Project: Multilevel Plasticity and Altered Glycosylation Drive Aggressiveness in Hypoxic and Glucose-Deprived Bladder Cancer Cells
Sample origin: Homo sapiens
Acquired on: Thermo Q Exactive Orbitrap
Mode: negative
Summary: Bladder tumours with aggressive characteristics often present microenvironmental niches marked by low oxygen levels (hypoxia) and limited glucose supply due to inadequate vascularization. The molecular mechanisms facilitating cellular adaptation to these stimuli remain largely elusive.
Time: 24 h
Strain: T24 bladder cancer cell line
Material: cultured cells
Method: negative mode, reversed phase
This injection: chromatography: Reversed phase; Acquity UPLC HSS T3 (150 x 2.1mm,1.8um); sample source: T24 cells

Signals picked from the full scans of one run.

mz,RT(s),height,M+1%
243.197,489,1.4e5,-
716.526,489,1.1e5,49
886.556,489,4.5e4,-
556.319,490,4.4e5,31
114.001,490,7.1e4,-
243.956,490,4.5e4,-
179.842,490,4.2e4,-
267.197,490,4.0e4,-
201.113,490,3.9e4,-
138.929,490,3.9e4,-
696.307,492,1.9e5,-
634.336,492,1.3e5,-
182.980,492,9.2e4,-
209.834,492,5.1e4,-
883.538,492,4.5e4,-
877.527,492,4.5e4,-
526.354,493,4.1e5,22
723.521,493,8.2e4,-
748.528,493,6.9e4,-
861.556,493,4.5e4,-
313.142,494,1.6e5,-
174.894,494,4.1e4,-
327.922,494,4.0e4,-
528.311,496,1.1e5,-
310.932,496,7.7e4,-
554.348,496,6.5e4,-
117.019,496,5.6e4,-
215.869,496,4.4e4,-
167.937,496,4.3e4,-
129.975,497,3.8e5,-
833.522,497,4.9e4,-
440.890,497,3.4e4,-
295.131,498,3.8e5,-
255.823,498,2.8e5,-
198.908,498,1.4e5,-
259.817,498,9.5e4,-
541.327,498,7.9e4,-
199.805,498,7.9e4,-
174.964,498,6.5e4,-
514.309,498,6.1e4,-
210.958,498,3.3e4,-
125.883,500,1.3e5,-
828.580,500,7.2e4,-
178.840,500,5.9e4,-
257.820,501,2.7e5,-
815.557,501,3.9e4,-
197.808,502,1.6e5,-
749.579,502,1.5e5,-
195.811,502,1.4e5,-
249.150,502,1.1e5,-
171.888,502,7.6e4,-
90.027,502,4.1e4,-
193.950,502,4.0e4,-
147.031,502,3.7e4,-
159.845,504,2.0e5,-
247.171,504,8.1e4,-
537.369,504,7.8e4,-
464.317,504,6.3e4,-
807.589,504,5.7e4,-
276.925,504,5.3e4,-
829.582,504,4.5e4,-
291.161,505,1.0e5,-
474.965,505,9.7e4,-
466.295,505,8.9e4,-
280.984,505,5.9e4,-
173.885,505,4.8e4,-
149.994,505,4.0e4,-
79.956,505,4.0e4,-
818.594,505,3.9e4,-
462.301,507,5.4e5,31
192.929,507,4.7e4,-
193.959,507,4.4e4,-
277.145,508,5.5e5,16
750.531,508,3.3e5,-
742.542,508,1.7e5,44
345.245,508,1.3e5,-
221.082,508,4.0e4,-
155.071,508,3.9e4,-
295.899,508,3.4e4,-
779.564,509,8.2e4,-
146.971,509,7.0e4,-
319.192,509,6.3e4,-
200.905,509,5.3e4,-
249.905,509,4.5e4,-
130.050,509,4.4e4,-
123.008,509,3.9e4,-
408.948,509,3.2e4,-
154.014,509,3.2e4,-
554.348,511,8.4e4,-
257.177,511,4.2e4,-
167.937,511,4.2e4,-
146.918,511,3.5e4,-
235.171,512,1.3e5,-
552.370,512,6.1e4,-
327.922,512,3.6e4,-
271.229,513,2.9e5,-
277.182,513,1.5e5,-
209.870,513,7.4e4,-
241.181,513,3.0e4,-
297.244,515,3.2e5,21
229.998,515,1.3e5,-
112.998,515,8.1e4,-
101.060,515,4.3e4,-
293.177,515,3.7e4,-
132.991,516,5.0e5,-
197.963,516,3.8e5,-
173.926,516,1.8e5,-
550.353,516,1.1e5,-
177.903,516,7.4e4,-
311.297,516,6.1e4,-
180.973,516,3.4e4,-
163.897,517,1.2e5,-
315.041,517,4.3e4,-
118.040,517,3.5e4,-
234.158,517,3.3e4,-
263.877,517,3.3e4,-
181.989,519,2.4e5,-
243.197,519,8.9e4,-
183.014,519,4.7e4,-
119.946,520,3.4e5,-
744.556,520,4.2e4,-
105.969,520,3.4e4,-
243.956,520,3.1e4,-
103.976,521,5.6e4,-
165.894,521,4.4e4,-
171.947,523,1.1e5,-
141.891,523,4.5e4,-
127.039,523,3.8e4,-
126.979,523,3.4e4,-
737.539,524,9.6e4,53
132.995,524,8.7e4,-
168.002,524,5.1e4,-
270.216,524,4.8e4,-
752.537,524,4.5e4,-
187.134,524,4.1e4,-
775.535,524,3.6e4,-
124.014,524,3.0e4,-
802.564,525,5.2e5,50
129.991,525,4.9e5,-
144.923,525,4.4e5,-
830.595,525,3.1e5,51
790.563,525,1.7e5,43
816.581,525,7.6e4,53
748.520,525,6.6e4,-
790.600,525,6.3e4,53
762.509,525,5.1e4,-
211.098,525,4.0e4,-
86.285,525,3.6e4,-
89.399,525,3.5e4,-
134.035,525,3.1e4,-
201.113,525,3.0e4,-
83.065,525,2.9e4,-
329.129,527,4.6e5,-
166.993,527,2.0e5,-
267.159,527,1.7e5,-
346.120,527,1.5e5,-
205.160,527,1.2e5,-
623.382,527,1.2e5,-
313.152,527,1.2e5,-
103.972,527,7.9e4,-
319.100,527,7.9e4,-
397.117,527,7.9e4,-
255.197,527,6.0e4,-
145.923,527,5.1e4,-
151.957,527,4.2e4,-
203.846,527,3.0e4,-
100.925,527,2.9e4,-
700.531,527,2.9e4,-
480.311,528,3.6e5,26
450.301,528,1.0e5,-
257.213,528,8.4e4,-
261.187,528,7.3e4,-
852.579,528,4.3e4,-
284.269,528,3.4e4,-
261.150,530,9.4e4,-
182.997,530,8.5e4,-
269.249,530,3.2e4,-
763.571,530,3.0e4,-
780.568,530,2.9e4,-
347.173,531,3.1e5,-
182.930,531,8.0e4,-
130.997,531,3.9e4,-
342.961,531,3.6e4,-
184.927,531,3.1e4,-
213.996,532,1.2e5,-
211.947,532,1.0e5,-
538.353,532,4.9e4,-
807.589,532,4.0e4,-
815.557,532,3.6e4,-
295.229,534,1.8e5,-
183.054,534,5.0e4,-
164.071,534,4.7e4,-
346.955,534,3.1e4,-
568.364,535,2.3e5,31
229.970,535,2.1e5,-
751.534,535,1.5e5,-
180.973,535,3.4e4,-
818.593,535,3.2e4,-
101.060,536,3.4e4,-
299.260,538,3.2e5,18
158.028,538,5.2e4,-
826.563,538,4.8e4,-
344.958,538,4.7e4,-
248.961,538,4.2e4,-
180.989,538,3.4e4,-
740.499,538,2.9e4,-
101.980,539,9.5e4,-
720.540,539,7.6e4,-
134.046,539,7.3e4,-
218.877,539,4.6e4,-
872.567,539,4.3e4,-
844.534,539,4.1e4,-
812.584,539,2.8e4,-
110.035,539,2.8e4,-
250.056,540,3.1e5,-
136.062,540,2.0e5,-
270.216,540,5.4e4,-
183.015,540,4.6e4,-
378.919,540,3.4e4,-
95.024,540,3.1e4,-
172.002,540,2.7e4,-
336.974,540,2.7e4,-
121.943,542,1.3e5,-
174.002,543,2.5e5,-
249.150,543,1.7e5,-
182.981,543,1.0e5,-
131.988,543,4.5e4,-
119.925,543,4.1e4,-
159.986,543,3.0e4,-
118.917,545,4.8e5,-
258.151,545,1.4e5,-
282.063,545,9.7e4,-
548.299,545,5.8e4,-
210.984,545,4.4e4,-
791.602,545,2.9e4,-
763.572,545,2.7e4,-
264.161,546,9.7e4,-
774.531,546,8.8e4,-
182.997,546,8.1e4,-
291.161,546,5.0e4,-
98.906,546,2.7e4,-
109.051,547,4.3e5,-
719.537,547,1.8e5,-
146.961,547,1.1e5,-
106.040,547,4.3e4,-
96.969,547,2.8e4,-
328.989,547,2.8e4,-
112.991,549,1.1e5,-
146.975,549,8.8e4,-
263.202,549,7.0e4,-
131.000,549,6.1e4,-
112.980,549,5.7e4,-
251.060,549,3.8e4,-
120.056,549,3.6e4,-
235.954,549,3.2e4,-
818.592,549,3.0e4,-
243.900,550,2.5e5,-
245.895,550,8.6e4,-
227.083,550,2.9e4,-
189.861,551,4.1e4,-
854.595,551,3.8e4,-
154.014,551,3.6e4,-
283.229,551,3.4e4,-
297.244,553,3.6e5,17
585.354,553,2.2e5,29
182.975,553,1.6e5,-
112.978,553,1.3e5,-
558.335,553,1.2e5,-
146.955,553,1.0e5,-
225.186,553,9.4e4,-
333.221,553,4.8e4,-
188.017,553,2.9e4,-
213.186,554,1.5e5,-
182.997,554,7.8e4,-
190.843,554,5.0e4,-
251.133,554,3.9e4,-
183.003,555,1.5e5,-
216.881,555,9.5e4,-
192.840,555,5.7e4,-
131.000,555,4.3e4,-
221.843,555,3.1e4,-
210.932,555,2.9e4,-
173.829,557,1.3e5,-
112.992,557,1.1e5,-
176.874,557,6.2e4,-
191.859,557,3.9e4,-
358.974,558,9.2e4,-
213.880,558,6.5e4,-
112.980,558,6.0e4,-
342.961,558,2.8e4,-
506.326,560,1.2e5,-
257.213,560,8.8e4,-
360.971,560,5.6e4,-
271.192,560,5.5e4,-
258.820,560,5.1e4,-
736.525,560,4.4e4,-
219.846,560,4.3e4,-
256.823,560,3.9e4,-
255.823,561,5.3e5,-
182.068,561,2.6e5,-
259.817,561,1.8e5,-
201.906,561,8.8e4,-
182.922,561,8.0e4,-
211.134,561,6.7e4,-
377.274,561,6.5e4,-
356.977,561,5.2e4,-
562.353,561,4.9e4,-
253.827,561,4.6e4,-
116.935,561,4.0e4,-
269.249,561,3.2e4,-
171.831,562,5.6e5,-
257.820,562,5.4e5,-
187.013,562,5.2e5,-
392.935,562,6.4e4,-
394.932,562,5.8e4,-
147.031,562,4.2e4,-
270.216,562,4.2e4,-
346.955,562,3.4e4,-
182.973,564,1.0e5,-
224.827,564,4.8e4,-
390.938,564,3.7e4,-
92.927,564,3.3e4,-
95.024,564,2.9e4,-
101.060,564,2.8e4,-
153.868,565,5.5e5,-
157.011,565,6.9e4,-
410.292,565,6.0e4,-
130.983,565,4.1e4,-
174.839,565,4.1e4,-
346.929,565,3.3e4,-
154.868,566,6.8e4,-
109.040,566,4.6e4,-
172.842,566,3.9e4,-
205.160,566,3.0e4,-
271.229,568,3.2e5,16
183.003,568,1.0e5,-
594.380,568,6.9e4,-
157.862,568,6.1e4,-
824.547,568,5.1e4,-
92.024,568,3.8e4,-
197.804,568,3.1e4,-
222.830,569,5.3e4,-
198.808,569,5.2e4,-
297.048,569,3.9e4,-
279.234,569,3.0e4,-
275.166,570,1.1e5,-
193.815,570,1.0e5,-
128.035,570,5.9e4,-
146.975,570,4.9e4,-
196.811,572,3.7e4,-
155.865,573,3.7e5,-
466.333,573,1.4e5,29
156.865,573,5.6e4,-
125.899,573,3.5e4,-
151.874,573,3.1e4,-
161.045,573,3.0e4,-
110.035,573,2.8e4,-
529.282,575,3.7e5,-
550.319,575,1.3e5,-
293.141,575,4.0e4,-
398.329,575,3.7e4,-
360.945,576,2.8e4,-
408.948,577,5.6e4,-
112.991,577,5.4e4,-
739.537,577,3.6e4,-
112.981,580,5.3e4,-
85.028,580,2.9e4,-
369.206,583,1.8e5,-
257.228,583,1.0e5,-
374.986,583,5.4e4,-
172.106,583,2.7e4,-
386.196,584,1.2e5,-
134.888,584,4.0e4,-
158.990,584,2.9e4,-
182.982,585,1.1e5,-
370.992,585,5.5e4,-
157.050,585,2.8e4,-
163.003,585,2.8e4,-
239.202,587,1.1e5,-
299.260,587,4.2e4,-
745.553,588,1.3e5,41
513.339,588,5.3e4,-
183.015,588,3.6e4,-
762.542,588,3.6e4,-
576.334,590,4.9e5,34
277.218,590,3.8e5,19
549.315,590,2.5e5,32
251.202,590,2.2e5,-
182.980,590,9.6e4,-
559.344,590,8.0e4,-
406.950,590,7.7e4,-
134.889,590,5.5e4,-
182.973,590,5.0e4,-
404.953,590,3.9e4,-
196.984,590,3.4e4,-
552.369,591,1.6e5,27
443.278,591,5.5e4,-
281.249,591,5.3e4,-
569.359,591,4.3e4,-
125.899,591,3.7e4,-
